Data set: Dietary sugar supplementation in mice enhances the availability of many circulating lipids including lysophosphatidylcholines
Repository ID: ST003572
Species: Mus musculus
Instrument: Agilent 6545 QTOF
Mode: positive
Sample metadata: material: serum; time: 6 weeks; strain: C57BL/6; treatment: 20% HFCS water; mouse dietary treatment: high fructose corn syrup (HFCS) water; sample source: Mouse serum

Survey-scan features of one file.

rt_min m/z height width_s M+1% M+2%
16.31 572.4 3.6e2 33 - -
16.31 522.6 3.3e2 8 - -
16.31 805.6 3.3e2 3 - -
16.31 821.6 9.2e2 7 - -
16.31 831.1 4.8e2 5 - -
16.31 484.4 4.0e2 5 - -
16.32 806.1 1.6e3 9 32 -
16.32 724.6 5.5e2 7 - -
16.32 738.5 4.8e2 7 - -
16.32 1197.3 3.9e2 4 - -
16.32 1007.5 3.5e2 4 - -
16.32 706.6 3.4e2 4 - -
16.33 790.5 1.5e3 5 51 -
16.33 1616.2 5.3e2 5 79 -
16.33 1171.8 4.9e2 6 - -
16.34 682.6 1.3e3 6 49 -
16.34 1588.1 1.0e3 8 128 -
16.34 520.5 6.7e2 7 - -
16.34 1562.1 4.1e2 7 - -
16.34 616.5 3.7e2 13 - -
16.35 1184.8 1.5e3 6 - -
16.35 1209.9 5.6e2 7 - -
16.35 1530.1 3.9e2 3 104 -
16.35 538.5 3.6e2 4 - -
16.35 1171.3 3.4e2 5 - -
16.35 716.4 3.3e2 15 - -
16.35 803.6 3.1e2 9 - -
16.36 1480.1 1.4e3 6 88 -
16.36 1184.3 1.0e3 6 115 -
16.36 762.6 1.6e3 8 18 -
16.36 769.6 1.4e3 9 56 -
16.36 1160.8 9.0e2 7 - -
16.36 795.1 6.9e2 8 - -
16.36 1563.6 4.7e2 6 92 -
16.36 880.0 3.4e2 6 - -
16.37 1160.3 1.9e3 6 28 -
16.37 1563.1 6.9e2 7 - -
16.37 795.6 4.1e2 6 - -
16.39 956.5 1.7e3 11 - -
16.39 770.1 1.6e3 7 - -
16.39 1159.3 1.4e3 7 - -
16.39 1193.8 5.0e2 6 - -
16.39 1148.8 4.1e2 4 - -
16.40 1538.6 7.1e2 5 60 -
16.40 528.4 4.1e2 10 - -
16.40 879.5 4.1e2 7 - -
16.40 1202.3 3.3e2 5 - -
16.41 838.5 9.5e2 13 - -
16.42 978.5 9.5e2 11 51 -
16.42 866.5 9.4e2 18 - -
16.42 957.5 9.1e2 12 - -
16.42 484.4 3.7e2 12 - -
16.43 1172.3 4.4e2 16 - -
16.44 797.5 1.8e3 13 41 -
16.44 821.6 8.5e2 4 - -
16.44 1428.9 8.4e2 7 70 -
16.44 802.6 7.7e2 10 - -
16.45 865.5 1.9e3 17 - -
16.45 1476.9 4.1e2 5 90 -
16.45 1450.8 7.3e2 7 99 -
16.45 1172.8 6.7e2 5 - -
16.45 839.5 4.1e2 13 - -
16.45 1173.3 3.9e2 6 - -
16.47 1000.5 4.2e2 14 - -
16.48 794.1 1.3e3 10 - -
16.50 332.3 4.8e2 7 - -
16.50 783.1 4.2e2 6 - -
16.52 982.5 8.7e2 7 - -
16.52 796.1 4.1e2 3 - -
16.53 874.6 2.1e3 7 53 20
16.53 788.6 1.1e3 4 - -
16.53 842.6 1.0e3 5 50 -
16.53 1454.9 4.4e2 9 - -
16.53 764.6 3.7e2 3 - -
16.53 942.5 3.4e2 6 - -
16.53 1567.1 3.2e2 3 - -
16.54 1542.1 8.3e2 15 102 -
16.54 828.6 6.4e2 5 54 -
16.54 1590.1 6.4e2 5 84 -
16.54 1026.5 4.5e2 6 - -
16.54 717.6 4.0e2 4 - -
16.54 722.5 3.2e2 4 - -
16.55 1568.2 9.4e2 4 82 -
16.55 1198.4 7.8e2 4 89 -
16.55 725.5 5.3e2 6 - -
16.55 686.6 4.9e2 8 - -
16.55 1197.9 4.8e2 2 - -
16.55 1172.8 4.3e2 3 - -
16.55 1198.9 1.0e3 3 - -
16.55 1186.4 8.5e2 4 - -
16.55 1173.4 4.3e2 3 - -
16.55 386.4 4.1e2 7 - -
16.56 1185.9 1.2e3 4 41 -
16.56 842.6 1.1e3 8 47 -
16.56 720.6 6.1e2 8 - -
16.56 803.6 4.3e2 5 - -
16.56 1210.9 3.7e2 2 - -
16.57 698.6 1.5e3 8 - -
16.57 724.5 8.4e2 7 - -
16.57 812.6 6.6e2 6 55 -
